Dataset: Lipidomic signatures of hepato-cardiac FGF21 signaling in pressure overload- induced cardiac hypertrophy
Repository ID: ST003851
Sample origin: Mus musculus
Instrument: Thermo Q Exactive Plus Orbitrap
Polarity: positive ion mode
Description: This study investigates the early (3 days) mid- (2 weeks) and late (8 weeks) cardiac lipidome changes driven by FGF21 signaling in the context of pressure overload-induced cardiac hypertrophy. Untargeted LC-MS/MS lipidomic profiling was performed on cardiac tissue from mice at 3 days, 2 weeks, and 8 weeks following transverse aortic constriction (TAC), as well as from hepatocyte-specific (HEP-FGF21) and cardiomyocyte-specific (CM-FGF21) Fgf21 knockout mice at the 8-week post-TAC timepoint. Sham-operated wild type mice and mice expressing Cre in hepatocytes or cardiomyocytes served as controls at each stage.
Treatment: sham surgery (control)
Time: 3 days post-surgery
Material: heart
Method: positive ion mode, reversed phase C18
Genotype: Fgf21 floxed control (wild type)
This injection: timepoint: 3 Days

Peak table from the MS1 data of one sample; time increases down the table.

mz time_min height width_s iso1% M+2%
647.503 5.65 9.6e5 7 49 -
625.519 5.65 3.0e5 7 45 -
758.512 5.65 2.3e5 8 44 -
875.607 5.65 1.7e5 22 - -
692.522 5.65 1.2e5 6 43 -
846.574 5.65 1.0e5 8 - -
885.546 5.65 8.7e4 7 - -
316.211 5.65 7.0e4 49 - -
256.263 5.65 6.7e4 52 - -
764.559 5.66 1.7e6 8 48 12
875.625 5.66 7.4e5 8 55 -
194.117 5.66 4.6e5 54 - -
889.641 5.66 4.2e5 7 - -
768.554 5.66 3.3e5 9 50 -
902.573 5.66 1.7e5 7 61 -
864.601 5.66 1.5e5 10 76 -
844.440 5.66 7.2e4 11 - -
856.566 5.67 1.4e6 7 52 15
865.569 5.67 4.1e5 8 57 -
812.507 5.67 2.9e5 11 - -
798.564 5.67 1.5e5 9 53 -
848.542 5.67 1.4e5 9 54 -
845.439 5.67 1.2e5 10 - -
404.409 5.67 1.1e5 4 - -
495.870 5.67 8.4e4 6 - -
814.555 5.67 7.1e4 4 - -
172.152 5.69 6.8e4 53 - -
783.563 5.71 7.9e5 8 17 -
510.370 5.71 5.8e5 8 89 -
649.519 5.71 3.3e5 8 39 -
746.512 5.71 2.3e5 7 - -
784.585 5.71 1.4e5 9 50 -
329.004 5.71 9.4e4 54 - -
660.489 5.71 8.5e4 53 - -
556.441 5.71 7.2e4 50 - -
828.550 5.73 1.7e6 8 46 -
169.170 5.73 1.3e6 58 - -
864.621 5.73 1.1e6 11 51 15
738.506 5.73 9.2e5 7 46 10
715.574 5.73 2.5e5 9 36 -
844.523 5.73 2.4e5 9 55 -
935.647 5.73 1.9e5 11 51 -
821.585 5.73 1.9e5 5 - -
440.358 5.73 1.4e5 242 - -
894.602 5.73 1.4e5 10 40 -
482.404 5.73 1.2e5 52 - -
949.662 5.73 1.1e5 12 63 -
914.637 5.73 1.0e5 10 60 -
468.389 5.73 9.5e4 31 - -
908.620 5.73 7.2e4 10 - -
802.536 5.74 6.1e5 11 43 -
838.605 5.74 4.4e5 10 46 -
765.052 5.74 3.8e5 9 68 -
814.605 5.74 2.3e5 18 - -
195.122 5.74 1.7e5 6 - -
383.029 5.74 1.4e5 8 - -
850.249 5.74 1.3e5 6 - -
851.250 5.74 1.2e5 5 55 -
526.431 5.74 1.1e5 54 - -
870.522 5.74 8.0e4 8 - -
272.185 5.74 7.3e4 49 - -
171.185 5.76 1.1e6 55 - -
893.600 5.76 1.4e5 13 - -
500.370 5.76 6.8e4 52 - -
614.483 5.76 6.7e4 51 - -
766.574 5.76 6.7e4 7 55 -
907.617 5.77 9.4e4 11 - -
762.507 5.79 1.2e6 8 43 -
747.517 5.79 9.1e5 8 44 12
890.637 5.79 4.7e5 7 54 18
824.578 5.79 1.8e5 9 44 -
870.542 5.79 7.3e4 7 - -
790.574 5.80 9.7e5 18 48 55
854.566 5.80 7.0e5 9 60 -
769.499 5.80 7.0e5 7 43 12
848.636 5.80 2.7e5 7 45 -
734.578 5.80 2.4e5 6 41 22
834.621 5.80 1.8e5 7 62 -
877.625 5.80 1.8e5 10 - -
741.551 5.80 1.3e5 7 56 -
815.609 5.80 1.0e5 19 - -
816.589 5.80 8.7e4 6 - -
572.524 5.80 8.6e4 5 - -
337.273 5.80 7.8e4 10 - -
330.336 5.80 6.8e4 53 - -
720.496 5.82 6.4e5 7 43 14
195.122 5.82 1.6e5 10 - -
791.481 5.82 9.2e4 7 - -
297.242 5.82 7.7e4 52 - -
402.248 5.82 6.6e4 31 - -
840.550 5.84 5.1e5 11 54 16
345.603 5.84 1.2e5 7 57 -
856.525 5.84 7.6e4 7 - -
517.902 5.85 1.1e6 7 63 -
1034.797 5.85 4.7e5 7 68 26
562.519 5.85 1.4e5 6 - -
625.588 5.85 1.2e5 6 - -
738.543 5.85 1.1e5 9 49 -
638.583 5.85 1.0e5 3 52 -
512.415 5.85 7.9e4 53 - -
302.195 5.85 7.9e4 52 - -
774.565 5.85 7.0e4 7 - -
667.634 5.85 6.9e4 3 - -
639.602 5.85 6.6e4 3 - -
846.599 5.87 2.5e5 11 64 -
613.519 5.87 2.4e5 6 37 -
890.575 5.87 1.4e5 6 74 -
445.367 5.87 8.4e4 9 - -
476.321 5.87 7.9e4 29 - -
779.541 5.88 2.1e5 17 - -
866.590 5.88 1.4e5 7 48 -
873.544 5.88 8.3e4 14 - -
750.507 5.91 1.0e6 7 47 14
787.064 5.91 8.1e5 8 92 -
836.556 5.91 2.6e5 10 51 -
394.286 5.91 1.8e5 7 - -
772.489 5.91 8.5e4 6 - -
773.533 5.91 7.2e4 13 - -
525.045 5.93 9.6e5 8 99 -
394.035 5.93 1.9e5 9 59 -
872.627 5.93 1.6e5 10 53 -
781.542 5.93 1.6e5 8 - -
290.159 5.93 7.0e4 52 - -
817.583 5.94 2.0e5 7 - -
760.586 5.94 1.9e5 10 49 -
872.538 5.94 1.8e5 11 - -
810.600 5.94 1.3e5 16 55 -
791.561 5.94 6.7e4 17 - -
840.621 5.96 1.7e6 11 52 13
826.607 5.96 2.6e5 11 44 -
760.565 5.96 1.2e5 12 37 -
838.537 5.96 1.1e5 7 - -
915.679 5.96 1.1e5 12 64 -
616.463 5.96 1.0e5 53 - -
208.133 5.96 9.3e4 37 - -
866.521 5.96 8.3e4 8 - -
820.524 5.97 4.3e5 12 44 -
885.492 5.97 1.1e5 11 57 -
805.051 5.97 9.5e4 8 - -
1195.833 5.97 8.5e4 4 - -
862.508 5.97 7.6e4 10 - -
742.574 5.97 6.8e4 7 - -
851.634 5.99 4.2e5 7 51 20
714.507 5.99 3.4e5 9 46 -
426.320 5.99 2.7e5 6 53 -
889.528 5.99 2.0e5 14 48 -
554.477 6.00 1.0e5 6 - -
184.985 6.00 7.1e4 31 - -
748.541 6.00 6.7e4 10 - -
850.592 6.00 6.7e4 9 - -
746.512 6.02 5.6e5 8 - -
358.258 6.02 7.0e4 52 - -
765.636 6.04 8.4e4 5 - -
751.584 6.06 1.8e6 8 46 12
376.294 6.06 7.5e5 8 54 -
788.558 6.06 7.4e5 15 47 -
186.058 6.06 6.5e5 35 - -
164.143 6.06 4.5e5 35 - -
836.519 6.06 3.0e5 8 47 -
318.190 6.06 1.2e5 51 - -
173.201 6.06 1.2e5 53 - -
228.195 6.06 1.1e5 55 - -
808.486 6.06 8.7e4 6 49 -
623.503 6.06 6.7e4 5 - -
786.504 6.08 6.0e5 8 45 -
516.331 6.08 7.8e4 52 - -
430.388 6.08 7.3e4 50 - -
738.507 6.09 1.5e6 8 43 10
760.490 6.09 1.3e5 8 46 -
589.519 6.09 9.2e4 10 - -
346.222 6.11 1.3e5 51 - -
390.248 6.11 1.0e5 54 - -
320.206 6.11 9.8e4 36 - -
211.193 6.11 9.7e4 25 - -
334.221 6.11 9.3e4 54 - -
353.292 6.13 3.5e5 7 56 -
195.122 6.13 1.5e5 18 - -
418.279 6.13 1.1e5 51 - -
290.268 6.13 1.1e5 53 - -
474.284 6.13 1.1e5 47 - -
364.232 6.14 1.2e5 48 - -
798.504 6.16 2.2e5 11 55 -
360.237 6.16 1.3e5 30 - -
332.206 6.16 1.0e5 51 - -
352.232 6.16 9.3e4 30 - -
362.253 6.16 8.8e4 50 - -
834.500 6.16 8.5e4 4 - -
434.274 6.16 8.2e4 49 - -
874.641 6.16 7.9e4 4 - -
478.388 6.16 7.3e4 12 - -
416.373 6.16 6.8e4 52 - -
330.227 6.16 6.8e4 51 - -
436.341 6.16 6.6e4 51 - -
812.519 6.18 4.3e5 8 52 -
893.636 6.18 3.1e5 5 - -
460.268 6.18 1.8e5 35 29 -
814.605 6.18 1.6e5 4 48 -
877.642 6.18 1.4e5 7 49 -
718.582 6.18 1.4e5 3 - -
838.572 6.18 1.3e5 6 57 -
